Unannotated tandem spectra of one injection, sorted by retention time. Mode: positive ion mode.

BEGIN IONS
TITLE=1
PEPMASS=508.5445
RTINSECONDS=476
88.0743 15
155.0893 13
157.1059 14
197.1537 14
219.0249 14
257.2639 26
269.1481 14
271.1705 13
291.2273 14
325.2157 17
406.1241 13
421.3263 13
465.3861 14
508.5467 100
END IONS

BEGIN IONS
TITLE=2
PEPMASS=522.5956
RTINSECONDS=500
91.0522 7
135.0681 7
164.9271 8
245.1984 9
252.1351 8
270.3165 11
273.1412 7
327.9780 8
345.2341 7
381.3373 9
460.1731 8
461.3038 8
509.2380 8
522.5952 100
END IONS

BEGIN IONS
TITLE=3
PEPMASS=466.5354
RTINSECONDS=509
85.0983 14
119.0835 10
121.0634 12
132.1068 12
139.0758 12
152.0251 12
184.0700 16
195.1022 10
225.1839 12
242.2785 16
304.1637 11
384.2508 10
405.4040 10
466.5334 100
END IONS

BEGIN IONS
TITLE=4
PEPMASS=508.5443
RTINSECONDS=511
111.1151 5
121.0591 4
139.0758 6
149.0255 5
184.0759 5
257.2684 4
258.2801 4
264.2627 5
283.2621 4
284.2949 6
432.6592 4
479.3275 4
505.3495 5
508.5439 100
END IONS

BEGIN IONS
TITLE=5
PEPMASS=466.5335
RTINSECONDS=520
127.1124 11
131.0851 10
133.1093 12
205.1060 14
209.1253 14
216.8241 11
229.1655 10
347.2946 10
359.3284 10
360.2716 13
398.3306 10
414.4185 11
463.0219 10
466.5339 100
END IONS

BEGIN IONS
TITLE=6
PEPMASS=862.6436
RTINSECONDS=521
89.0587 18
126.0569 18
133.0847 29
141.1653 19
184.0726 100
204.0865 22
211.2495 23
264.2670 25
283.0246 24
366.1465 26
601.5226 20
603.5344 59
604.5383 67
605.5646 33
END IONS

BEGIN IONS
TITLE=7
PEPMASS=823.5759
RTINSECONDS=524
50.0446 9
125.0038 9
133.0853 7
184.0726 100
185.0755 26
204.0906 8
264.2632 8
281.2764 8
321.2469 7
361.2499 8
394.3579 8
628.5951 8
725.5797 9
823.5681 23
END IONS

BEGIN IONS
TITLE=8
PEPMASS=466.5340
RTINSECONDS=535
148.0827 6
154.9678 7
161.1175 6
161.1377 6
219.1836 7
242.2828 10
244.2871 6
252.1318 6
276.0925 9
349.3087 7
389.7403 7
392.7599 6
420.3228 6
466.5344 100
END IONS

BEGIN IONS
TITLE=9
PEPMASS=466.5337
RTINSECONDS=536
81.0759 5
113.1335 5
115.0742 5
140.0737 11
199.9152 5
214.2442 5
242.2835 9
254.2416 5
289.2190 5
312.1188 5
315.2663 5
422.3998 5
451.2746 5
466.5355 100
END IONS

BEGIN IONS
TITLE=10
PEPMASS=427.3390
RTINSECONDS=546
77.0342 14
109.0959 14
118.0876 21
121.1027 18
147.1145 14
159.1256 14
161.1253 15
196.1419 14
209.1915 13
213.1257 15
324.3253 37
325.2194 19
347.3503 20
427.3401 100
END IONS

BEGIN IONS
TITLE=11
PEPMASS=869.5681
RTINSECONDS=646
106.0610 6
111.1146 6
150.0666 11
165.1136 20
166.1224 7
167.1010 6
184.0762 10
205.1171 6
207.1242 100
208.1240 38
209.1028 6
209.1296 10
484.3927 6
523.4705 6
END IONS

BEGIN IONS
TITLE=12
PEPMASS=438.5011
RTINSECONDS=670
107.0829 11
109.0958 12
124.0874 12
125.0944 10
131.0851 12
163.1500 15
207.1379 10
214.2529 13
252.1035 10
268.2974 10
347.2795 12
362.3382 12
423.4177 15
438.5032 100
END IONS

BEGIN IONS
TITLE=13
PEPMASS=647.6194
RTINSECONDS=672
106.0753 14
166.1061 15
264.2689 100
279.2327 14
282.2752 20
310.3164 24
404.3915 13
536.5815 13
587.4929 14
632.6169 14
644.6138 17
644.7208 13
645.5029 15
647.6232 26
END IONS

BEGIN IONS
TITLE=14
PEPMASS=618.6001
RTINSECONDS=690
124.0983 15
264.2672 32
282.2874 24
307.3106 30
308.2957 100
309.2976 17
325.3220 29
336.3283 34
336.3688 15
337.3251 27
338.3427 24
353.3554 23
615.4889 17
618.5975 58
END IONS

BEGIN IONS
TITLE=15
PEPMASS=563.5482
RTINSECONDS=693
281.2941 27
282.2784 100
282.3211 34
283.2794 29
297.3055 24
307.3102 30
308.2927 94
309.2975 32
309.3296 23
310.3117 29
325.3205 34
523.5605 35
561.4527 33
563.5455 26
END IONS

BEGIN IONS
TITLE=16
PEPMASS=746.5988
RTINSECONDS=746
121.0984 5
124.9990 10
184.0726 100
185.0790 11
191.1767 6
214.1107 9
267.2681 8
308.2927 5
337.2737 6
603.5395 13
605.5474 29
605.6457 9
606.5500 16
607.5491 7
END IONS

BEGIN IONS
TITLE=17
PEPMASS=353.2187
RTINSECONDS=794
97.1057 17
124.0852 42
148.0896 44
149.0849 14
162.1059 11
172.0878 39
173.0861 20
190.0954 15
214.1188 12
230.1392 100
254.1440 23
255.1239 18
271.1773 13
272.1535 15
END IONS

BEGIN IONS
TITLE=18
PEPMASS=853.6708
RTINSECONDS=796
126.0540 14
130.9964 20
184.0726 100
204.0868 15
292.3036 19
401.2997 15
507.1544 14
561.2164 15
579.5338 20
668.5844 18
790.5578 22
794.6006 55
795.5934 15
853.6809 34
END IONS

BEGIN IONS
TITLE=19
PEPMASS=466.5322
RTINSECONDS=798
99.0445 14
118.0887 13
140.9879 15
151.9905 15
184.0719 59
185.0179 16
190.9208 14
198.0197 18
210.1468 16
230.0384 14
261.1465 14
284.0362 14
336.1057 14
466.5338 100
END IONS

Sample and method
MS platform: maXis
Sample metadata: run type: blank
Data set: WinCF pH Experiments
Repository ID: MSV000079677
